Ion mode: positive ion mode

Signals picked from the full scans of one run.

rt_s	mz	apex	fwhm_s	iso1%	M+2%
89	357.095	2.8e6	19	-	-
89	268.104	2.2e6	9	-	-
92	298.062	2.9e6	16	27	-
92	414.045	1.5e6	19	-	-
95	178.053	1.8e7	19	13	-
95	379.088	4.1e6	19	31	-
95	469.120	2.3e6	16	-	-
95	299.062	1.4e6	22	-	-
98	178.051	2.4e6	16	-	-
101	388.127	1.3e6	16	-	-
104	442.104	2.9e6	19	27	-
104	324.129	2.0e6	13	-	-
104	370.171	2.0e6	9	-	-
104	354.024	1.8e6	9	-	-
104	312.165	1.4e6	13	-	-
104	180.069	1.3e6	13	-	-
108	182.081	5.8e6	13	-	-
108	268.104	4.4e6	16	-	-
108	523.130	2.2e6	13	43	-
108	182.081	1.6e6	13	-	-
114	322.970	7.7e6	16	6	-
114	456.991	4.3e6	9	-	-
114	221.013	3.0e6	9	-	-
114	427.030	2.4e6	9	-	-
114	319.966	2.0e6	9	-	-
114	502.025	1.6e6	13	-	-
114	160.983	1.5e6	9	-	-
114	458.992	1.5e6	9	-	-
114	425.041	1.5e6	9	-	-
114	455.994	1.4e6	9	-	-
117	337.089	4.9e6	9	-	-
117	322.965	1.9e6	13	31	-
120	339.954	9.8e6	9	-	-
120	340.962	3.9e6	9	-	-
120	229.975	1.7e6	13	-	-
123	419.316	3.2e6	13	20	-
123	293.008	2.7e6	16	-	-
123	311.001	1.7e6	13	-	-
123	339.092	1.4e6	16	-	-
127	274.972	3.4e6	25	9	-
127	233.946	2.3e6	25	-	-
127	356.119	1.8e6	13	-	-
127	371.145	1.4e6	9	-	-
127	307.083	1.4e6	28	35	-
130	199.988	2.7e6	13	8	-
133	739.251	2.9e6	13	24	-
133	176.055	1.9e6	9	-	-
133	307.096	1.7e6	13	-	-
133	145.526	1.5e6	19	-	-
136	340.106	6.6e6	9	-	-
136	186.956	5.1e6	28	4	-
136	258.977	2.3e6	13	-	-
136	145.525	1.3e6	19	-	-
139	227.983	9.4e6	13	6	-
139	236.939	4.2e6	13	-	-
142	182.985	4.3e6	22	6	-
142	199.988	3.9e6	22	7	-
142	307.982	2.7e6	13	-	-
142	349.009	2.3e6	13	-	-
142	199.029	1.7e6	25	-	-
142	395.999	1.7e6	13	-	-
142	253.128	1.4e6	9	-	-
142	767.247	1.4e6	13	-	-
142	297.100	1.4e6	9	-	-
145	186.956	6.2e6	32	-	-
145	236.939	5.3e6	9	-	-
145	264.934	1.4e6	19	-	-
145	254.949	1.4e6	9	-	-
152	363.105	5.7e6	9	-	-
152	210.060	2.3e6	22	-	-
152	234.957	2.2e6	9	-	-
152	284.933	2.1e6	16	-	-
152	291.907	2.0e6	13	-	-
152	236.957	1.7e6	9	-	-
152	239.935	1.6e6	13	-	-
155	210.061	1.2e7	9	-	-
155	291.951	6.1e6	16	7	-
155	332.978	6.0e6	16	-	-
155	441.900	2.7e6	13	-	-
155	535.950	2.0e6	9	-	-
155	343.923	1.7e6	13	-	-
158	437.973	5.6e6	13	12	-
158	341.934	1.5e6	22	-	-
161	182.985	5.1e6	13	6	25
164	335.074	1.8e7	13	8	-
164	358.113	9.1e6	13	14	-
164	166.085	4.0e6	9	-	-
164	426.116	3.8e6	9	-	-
164	166.085	2.1e6	16	-	-
164	167.090	1.8e6	13	-	-
164	331.165	1.8e6	9	-	-
164	145.519	1.3e6	25	-	-
167	433.991	1.7e6	13	-	-
171	261.037	4.8e6	16	8	-
171	182.985	3.5e6	13	9	11
171	243.026	3.2e6	16	-	-
171	278.064	1.3e6	16	-	-
174	145.516	1.5e6	25	-	-
174	199.029	1.3e6	28	-	-
177	254.949	1.5e6	13	-	-
